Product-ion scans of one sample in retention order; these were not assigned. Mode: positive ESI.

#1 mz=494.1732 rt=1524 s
307.239 82
431.310 395
434.322 95
436.317 124
448.333 73
449.309 999
458.518 88
475.381 248
476.381 482
477.273 153

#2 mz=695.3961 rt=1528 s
100.113 76
124.085 57
184.073 267
195.036 54
325.358 59
353.188 199
555.588 48
581.280 389
637.340 999
695.398 147

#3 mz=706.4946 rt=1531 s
184.019 999
184.930 26
521.460 38
564.525 27
577.546 29
646.519 53
648.490 175
662.642 84
688.510 180
689.589 31

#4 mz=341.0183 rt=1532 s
225.181 141
267.315 218
281.174 913
285.237 261
295.322 242
299.140 332
322.275 264
323.173 755
324.856 999
326.002 584

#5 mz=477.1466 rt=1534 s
283.144 108
361.186 95
414.251 179
417.327 334
419.244 147
433.663 112
441.292 137
458.433 215
459.406 999
460.310 511

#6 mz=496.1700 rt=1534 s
184.050 168
355.319 79
425.352 29
433.279 132
436.343 28
451.385 170
460.431 23
477.654 58
478.351 999
479.404 148

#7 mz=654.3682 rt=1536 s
364.226 108
469.411 108
513.421 49
573.513 95
591.341 214
596.509 121
609.566 82
636.493 280
637.349 999
645.688 36

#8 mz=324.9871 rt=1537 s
205.148 63
247.225 59
265.063 109
267.132 71
279.297 168
280.274 58
282.288 57
283.118 68
289.241 235
307.157 999

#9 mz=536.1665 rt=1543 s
149.045 740
167.055 156
221.084 134
223.063 99
281.051 812
299.062 999
341.018 97
344.976 363
359.029 135
415.037 191

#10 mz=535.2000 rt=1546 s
195.126 149
403.169 170
461.307 257
475.436 526
477.364 182
490.542 356
499.314 193
516.424 268
517.400 999
518.368 349

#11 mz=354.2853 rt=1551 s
103.025 999
175.067 736
266.965 71
309.240 30
336.366 140
337.222 364

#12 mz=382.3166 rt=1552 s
103.070 999
175.089 540
319.277 44
322.183 92
325.012 48
337.315 257
346.273 58
347.377 54
364.280 347
365.310 149

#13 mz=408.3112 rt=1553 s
99.037 24
111.087 24
122.996 35
278.198 44
295.309 23
345.173 102
348.269 23
363.223 999
390.307 153
391.381 50

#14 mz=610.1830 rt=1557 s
149.045 186
221.084 312
239.095 140
281.051 148
285.010 335
299.062 208
355.070 999
400.984 122
415.036 84
418.995 74

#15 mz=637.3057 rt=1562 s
147.117 39
184.074 52
337.024 145
353.188 60
393.087 310
449.149 45
469.117 71
525.179 429
581.242 947
637.305 999

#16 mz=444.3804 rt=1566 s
100.112 102
163.049 21
248.060 23
256.772 21
311.295 999
351.054 25
388.070 21

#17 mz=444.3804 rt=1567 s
281.198 44
311.213 999
339.277 74
363.183 102
381.227 340
386.175 122
399.137 508
426.250 245
427.247 257
429.163 127

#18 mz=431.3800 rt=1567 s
98.984 999
149.045 260
208.953 320
210.950 156
311.294 104
341.017 107
343.016 608
359.029 173
360.029 134
361.026 934

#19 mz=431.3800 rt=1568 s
173.092 123
227.123 111
228.187 308
244.096 638
318.902 184
320.943 349
341.005 163
342.057 165
343.045 999
344.033 155

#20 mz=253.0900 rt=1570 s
123.111 94
151.136 63
168.955 57
192.937 190
194.953 442
197.134 130
207.193 167
210.984 731
217.216 208
235.074 999

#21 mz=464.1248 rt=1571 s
123.045 42
171.109 42
334.275 64
401.340 96
403.362 43
404.249 38
419.317 531
428.478 38
446.402 410
447.186 999

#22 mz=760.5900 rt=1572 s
184.074 999
281.030 147
282.037 78
283.111 58
429.105 64
431.166 90
504.165 62
505.133 158
575.548 528
742.637 131

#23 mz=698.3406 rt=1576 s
184.074 59
263.738 26
329.096 82
385.164 31
540.910 26
541.157 342
597.219 999
633.404 25
653.282 742
681.121 31

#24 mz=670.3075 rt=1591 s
181.025 194
184.073 138
313.121 221
314.124 141
369.183 557
370.185 659
557.209 170
558.210 482
613.265 110
614.272 999

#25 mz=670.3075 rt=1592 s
369.241 38
370.178 71
485.481 33
505.092 34
558.289 54
607.376 36
613.339 124
614.302 999
652.443 76
653.340 608

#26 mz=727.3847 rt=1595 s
369.125 78
370.262 95
607.578 33
629.546 189
653.426 204
654.406 999
667.512 39
668.522 81
669.438 856
709.408 91

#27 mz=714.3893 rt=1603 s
181.026 54
184.073 77
219.175 31
245.093 30
283.110 50
313.120 147
369.183 677
557.206 380
613.269 999
669.331 819

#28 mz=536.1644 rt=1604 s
149.045 684
167.055 146
221.084 132
223.064 87
281.051 770
299.062 999
326.966 99
344.977 370
359.029 149
415.037 175

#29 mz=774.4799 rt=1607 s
184.016 289
339.298 134
589.661 999
633.547 259
716.411 272
731.595 156
738.391 255
755.907 154
756.625 973
757.538 155

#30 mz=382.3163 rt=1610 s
103.030 999
175.025 387
198.055 22
220.236 24
322.237 45
323.178 34
324.161 34
337.079 285
364.239 293
365.247 173

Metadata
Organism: Mus musculus
Acquired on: LTQ Orbitrap Velos
Sample: material: lung; time: 2 days; method: lipidomics LC-MS/MS positive mode, LTQ Orbitrap Velos
Data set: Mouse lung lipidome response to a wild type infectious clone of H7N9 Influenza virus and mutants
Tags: omics, lipidomics, H7N9
